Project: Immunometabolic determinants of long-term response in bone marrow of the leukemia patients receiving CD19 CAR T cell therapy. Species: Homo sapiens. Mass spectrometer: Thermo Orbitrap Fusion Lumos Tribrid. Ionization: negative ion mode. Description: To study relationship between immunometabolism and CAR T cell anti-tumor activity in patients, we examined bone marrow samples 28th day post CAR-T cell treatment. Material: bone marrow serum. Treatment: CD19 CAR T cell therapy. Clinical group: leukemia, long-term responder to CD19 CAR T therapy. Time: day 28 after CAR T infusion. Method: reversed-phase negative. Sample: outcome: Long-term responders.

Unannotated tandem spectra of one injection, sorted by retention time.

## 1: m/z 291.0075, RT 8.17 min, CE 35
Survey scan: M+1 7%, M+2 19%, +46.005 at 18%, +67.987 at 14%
| m/z | Height |
| --- | --- |
| 166.9917 | 999 |
| 116.9951 | 991 |
| 186.9979 | 952 |
| 207.0040 | 271 |
| 92.9952 | 193 |
| 100.9330 | 183 |
| 128.9959 | 70 |
| 182.9871 | 62 |
| 135.0052 | 52 |
| 230.9872 | 50 |
| 131.0108 | 50 |
| 210.9812 | 46 |
| 165.9776 | 46 |
| 123.8736 | 44 |
| 250.9943 | 43 |
| 108.0889 | 43 |
| 87.0086 | 42 |
| 143.0094 | 41 |
| 175.1485 | 41 |
| 227.0099 | 39 |

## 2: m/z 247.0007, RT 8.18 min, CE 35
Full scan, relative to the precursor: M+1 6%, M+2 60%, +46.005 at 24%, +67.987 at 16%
| m/z | Height |
| --- | --- |
| 68.9953 | 999 |
| 92.9952 | 805 |
| 112.9850 | 433 |
| 116.9279 | 407 |
| 178.9918 | 269 |
| 94.9943 | 228 |
| 140.9951 | 185 |
| 176.9971 | 169 |
| 116.9952 | 151 |
| 96.9596 | 107 |
| 128.9954 | 101 |
| 113.0014 | 100 |
| 44.9978 | 96 |
| 123.0047 | 96 |
| 78.9587 | 90 |
| 111.0051 | 79 |
| 198.9977 | 78 |
| 99.0049 | 74 |
| 108.9901 | 71 |
| 186.9994 | 63 |
| 52.9264 | 56 |
| 176.8517 | 56 |
| 58.0755 | 55 |
| 126.8395 | 54 |
| 64.9425 | 54 |

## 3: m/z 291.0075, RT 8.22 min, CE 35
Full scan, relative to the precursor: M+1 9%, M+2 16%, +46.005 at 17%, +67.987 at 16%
| m/z | Height |
| --- | --- |
| 186.9980 | 999 |
| 166.9917 | 994 |
| 116.9951 | 908 |
| 207.0040 | 308 |
| 92.9952 | 178 |
| 100.9330 | 147 |
| 68.9954 | 77 |
| 182.9867 | 59 |
| 108.9903 | 54 |
| 128.9957 | 49 |
| 230.9888 | 41 |
| 126.9239 | 41 |
| 202.9938 | 40 |
| 118.9924 | 38 |
| 248.9794 | 38 |
| 198.9982 | 36 |
| 83.0996 | 34 |

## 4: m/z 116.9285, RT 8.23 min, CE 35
| m/z | Height |
| --- | --- |
| 99.9252 | 999 |
| 116.9279 | 599 |
| 73.0290 | 35 |
| 66.9985 | 19 |

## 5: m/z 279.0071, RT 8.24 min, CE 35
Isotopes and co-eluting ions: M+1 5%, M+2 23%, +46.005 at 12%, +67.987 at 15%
| m/z | Height |
| --- | --- |
| 68.9953 | 999 |
| 112.9849 | 739 |
| 145.0075 | 671 |
| 104.9951 | 241 |
| 92.9952 | 145 |
| 125.0013 | 85 |
| 209.0034 | 75 |
| 94.9943 | 64 |
| 120.9900 | 54 |
| 96.9595 | 45 |
| 170.9868 | 41 |
| 116.9952 | 38 |
| 168.9912 | 25 |
| 140.9962 | 25 |
| 218.9869 | 21 |
| 238.9935 | 20 |
| 132.9901 | 18 |
| 148.9852 | 18 |
| 62.9883 | 17 |
| 142.9922 | 14 |
| 80.9953 | 14 |
| 70.9934 | 14 |
| 75.0047 | 13 |
| 56.0118 | 12 |
| 76.0404 | 12 |

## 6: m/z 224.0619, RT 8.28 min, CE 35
| m/z | Height |
| --- | --- |
| 96.9595 | 999 |
| 79.9569 | 41 |
| 117.9987 | 28 |
| 89.9166 | 23 |
| 92.9955 | 22 |
| 183.9905 | 17 |
| 68.9953 | 17 |
| 91.9116 | 17 |
| 49.9182 | 14 |
| 147.0760 | 13 |
| 101.9471 | 13 |
| 87.9857 | 12 |
| 44.9594 | 12 |

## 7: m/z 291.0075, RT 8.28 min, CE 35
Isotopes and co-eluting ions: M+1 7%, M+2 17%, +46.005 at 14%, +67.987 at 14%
| m/z | Height |
| --- | --- |
| 186.9979 | 999 |
| 116.9951 | 974 |
| 166.9917 | 873 |
| 207.0039 | 250 |
| 100.9331 | 194 |
| 92.9952 | 151 |
| 68.9955 | 54 |
| 162.9983 | 47 |
| 164.9959 | 41 |
| 230.9880 | 37 |
| 182.9871 | 37 |
| 202.9922 | 37 |
| 239.2523 | 36 |
| 138.9991 | 36 |
| 154.9921 | 34 |
| 159.0058 | 33 |
| 140.9957 | 33 |
| 89.8869 | 32 |
| 149.8357 | 31 |
| 112.9849 | 31 |
| 88.0348 | 31 |
| 58.0493 | 29 |

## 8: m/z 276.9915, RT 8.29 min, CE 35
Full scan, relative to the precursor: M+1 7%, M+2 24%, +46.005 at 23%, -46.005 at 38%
| m/z | Height |
| --- | --- |
| 192.9885 | 999 |
| 140.9953 | 123 |
| 111.0057 | 117 |
| 92.9952 | 100 |
| 212.9949 | 87 |
| 68.9954 | 80 |
| 164.9958 | 63 |
| 168.9898 | 54 |
| 250.7461 | 54 |
| 116.9955 | 47 |
| 70.9936 | 45 |
| 55.9234 | 44 |
| 113.1438 | 41 |

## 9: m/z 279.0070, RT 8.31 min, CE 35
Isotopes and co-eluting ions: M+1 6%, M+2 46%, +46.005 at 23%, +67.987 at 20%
| m/z | Height |
| --- | --- |
| 68.9953 | 999 |
| 145.0075 | 839 |
| 112.9849 | 651 |
| 94.9944 | 276 |
| 104.9951 | 262 |
| 92.9952 | 226 |
| 125.0013 | 125 |
| 96.9595 | 122 |
| 170.9868 | 97 |
| 116.9953 | 97 |
| 132.9901 | 85 |
| 120.9900 | 82 |
| 209.0030 | 68 |
| 190.9925 | 67 |
| 218.9870 | 58 |
| 62.9884 | 49 |
| 78.9264 | 44 |
| 99.0051 | 43 |
| 166.9922 | 42 |
| 182.9867 | 38 |
| 148.1286 | 38 |
| 108.0344 | 38 |
| 185.2127 | 37 |
| 64.9725 | 36 |
| 94.9860 | 36 |

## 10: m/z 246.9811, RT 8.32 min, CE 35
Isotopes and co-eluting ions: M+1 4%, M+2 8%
| m/z | Height |
| --- | --- |
| 130.9919 | 999 |
| 68.9953 | 310 |
| 178.9919 | 50 |
| 92.9952 | 50 |
| 246.9803 | 48 |
| 118.9920 | 48 |
| 116.9279 | 39 |
| 140.9950 | 36 |
| 180.9887 | 34 |
| 128.9954 | 21 |
| 112.9849 | 16 |
| 206.9868 | 16 |
| 96.9596 | 16 |
| 116.9953 | 15 |
| 111.0050 | 13 |
| 94.9946 | 12 |
| 226.9929 | 12 |
| 99.0047 | 11 |
| 90.9985 | 10 |

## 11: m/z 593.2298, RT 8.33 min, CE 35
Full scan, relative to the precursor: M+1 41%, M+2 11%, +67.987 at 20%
| m/z | Height |
| --- | --- |
| 503.2329 | 999 |
| 593.2284 | 737 |
| 502.2253 | 391 |
| 504.2407 | 236 |
| 548.2312 | 172 |
| 129.9591 | 143 |
| 112.9851 | 130 |
| 558.7509 | 126 |
| 433.1149 | 121 |
| 313.9174 | 117 |
| 501.2167 | 115 |
| 117.9355 | 111 |
| 128.9512 | 109 |
| 362.9921 | 105 |
| 108.9274 | 104 |
| 286.8845 | 104 |
| 226.1004 | 100 |
| 191.1792 | 95 |
| 112.9179 | 93 |

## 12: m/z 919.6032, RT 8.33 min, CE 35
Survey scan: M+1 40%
| m/z | Height |
| --- | --- |
| 448.3061 | 999 |
| 919.6035 | 153 |
| 393.1230 | 36 |
| 789.1050 | 30 |
| 742.6981 | 29 |
| 767.5200 | 28 |
| 317.0281 | 28 |
| 630.9898 | 27 |
| 111.1145 | 25 |
| 102.8836 | 24 |
| 92.0039 | 24 |
